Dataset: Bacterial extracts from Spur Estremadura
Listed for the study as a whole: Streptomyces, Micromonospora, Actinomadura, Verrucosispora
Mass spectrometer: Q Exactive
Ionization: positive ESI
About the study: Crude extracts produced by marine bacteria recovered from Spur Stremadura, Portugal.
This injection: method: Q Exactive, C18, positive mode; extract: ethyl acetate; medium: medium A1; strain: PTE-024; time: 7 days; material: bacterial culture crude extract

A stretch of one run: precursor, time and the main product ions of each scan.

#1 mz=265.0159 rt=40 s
strong (>30%): 218.984 122.071
medium (5-30%): 200.973 144.048 190.989 241.999
weak (<5%): 81.045 223.926

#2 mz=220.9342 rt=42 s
strong (>30%): 90.977 121.065
medium (5-30%): 180.102 138.091

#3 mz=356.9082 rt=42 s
strong (>30%): 90.977 220.934 288.922
medium (5-30%): 106.951
weak (<5%): 152.959 219.985

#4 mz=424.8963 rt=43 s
strong (>30%): 90.977 220.933 288.921
medium (5-30%): 106.951
weak (<5%): 152.958 158.964

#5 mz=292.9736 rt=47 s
strong (>30%): 156.998 181.010 178.980
medium (5-30%): 118.086 224.986 90.977
weak (<5%): 104.993 265.043 246.968 209.128

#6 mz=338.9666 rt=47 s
strong (>30%): 159.028 156.998 90.977 242.984 270.979 292.960
medium (5-30%): 203.052 104.993 172.980 202.992

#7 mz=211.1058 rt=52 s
strong (>30%): 152.070 211.108
medium (5-30%): 134.060 140.071 183.149 139.098
weak (<5%): 86.097 122.071 100.076 151.086

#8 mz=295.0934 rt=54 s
strong (>30%): 113.035 159.028
medium (5-30%): 130.061 80.948 202.975 82.946 212.959
weak (<5%): 230.969 152.057 184.965

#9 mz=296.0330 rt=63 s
strong (>30%): 229.027 273.017 211.016 255.006 227.011
medium (5-30%): 245.022 152.057 159.028 160.032 278.088

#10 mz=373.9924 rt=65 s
strong (>30%): 328.994 345.996 248.957 373.993
medium (5-30%): 245.956 98.985 256.985 271.997 327.990 263.967

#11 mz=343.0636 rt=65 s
strong (>30%): 171.014 90.977
medium (5-30%): 217.019
weak (<5%): 323.094 164.093

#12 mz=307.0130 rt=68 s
strong (>30%): 307.012 84.045
medium (5-30%): 216.990 171.014 282.018 214.995 198.980 181.010 265.960 224.980

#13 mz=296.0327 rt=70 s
strong (>30%): 229.027 273.017 211.016 255.006 227.011
medium (5-30%): 245.022 125.071
weak (<5%): 197.000 97.076 153.066

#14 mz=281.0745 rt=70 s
strong (>30%): 123.079 122.071
medium (5-30%): 281.074 165.077 240.006 81.045 155.081
weak (<5%): 257.993 135.016 216.991

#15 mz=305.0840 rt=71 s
strong (>30%): 159.028 305.081 253.881
medium (5-30%): 195.044 90.977 197.891 215.901 276.896 281.876
weak (<5%): 151.036

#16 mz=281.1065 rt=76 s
strong (>30%): 281.106 123.079 151.037
medium (5-30%): 122.071 234.989 165.077 124.952 222.989 81.045 165.098

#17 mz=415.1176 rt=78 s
strong (>30%): 415.116 305.080 261.073 195.043
medium (5-30%): 304.784 90.977 133.026 287.070 304.754 304.725

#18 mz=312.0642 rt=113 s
strong (>30%): 289.048 150.077 245.058 243.042
medium (5-30%): 271.037 227.047 261.052 304.753 304.787 219.007

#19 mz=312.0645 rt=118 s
strong (>30%): 289.048 245.058 150.077 227.048
medium (5-30%): 243.042 271.037 261.053 204.990 186.980 304.774

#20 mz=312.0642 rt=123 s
strong (>30%): 289.048 245.058 227.047 271.037
medium (5-30%): 243.042 261.053 204.990 150.077 186.981 188.996

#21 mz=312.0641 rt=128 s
strong (>30%): 289.048 245.058
medium (5-30%): 227.048 243.043 271.037 261.053 204.990 304.772 186.980
weak (<5%): 241.027

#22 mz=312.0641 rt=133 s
strong (>30%): 289.048 245.058 227.047
medium (5-30%): 271.037 243.042 261.053 241.027 200.995
weak (<5%): 173.001 304.779

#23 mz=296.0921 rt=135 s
strong (>30%): 84.960 273.075 164.093 291.086 245.081
medium (5-30%): 263.091 180.088 90.977 227.070 102.971

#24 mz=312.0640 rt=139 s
strong (>30%): 289.048 245.058
medium (5-30%): 227.048 243.042 271.037 261.053 241.027 200.996
weak (<5%): 173.001 156.970

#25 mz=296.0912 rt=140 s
strong (>30%): 84.960 273.076 245.080 291.086
medium (5-30%): 263.091 164.093 102.970 227.069 90.977 255.065

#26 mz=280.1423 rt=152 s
strong (>30%): 164.093
medium (5-30%): 196.065 280.143

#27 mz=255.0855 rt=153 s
strong (>30%): 255.085 213.922
medium (5-30%): 231.933 192.102 196.042 236.937 183.912 168.048 90.977 134.060

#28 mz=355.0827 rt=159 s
strong (>30%): 253.998
medium (5-30%): 90.977 314.056 332.065 210.009 272.009 296.045 226.003 151.075 158.964

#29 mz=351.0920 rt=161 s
strong (>30%): 305.087 283.105 90.977
medium (5-30%): 199.045 158.060 198.037
weak (<5%): 287.094 287.065 310.088 197.128

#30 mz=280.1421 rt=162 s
strong (>30%): 164.093
medium (5-30%): 196.065 280.143
weak (<5%): 262.109
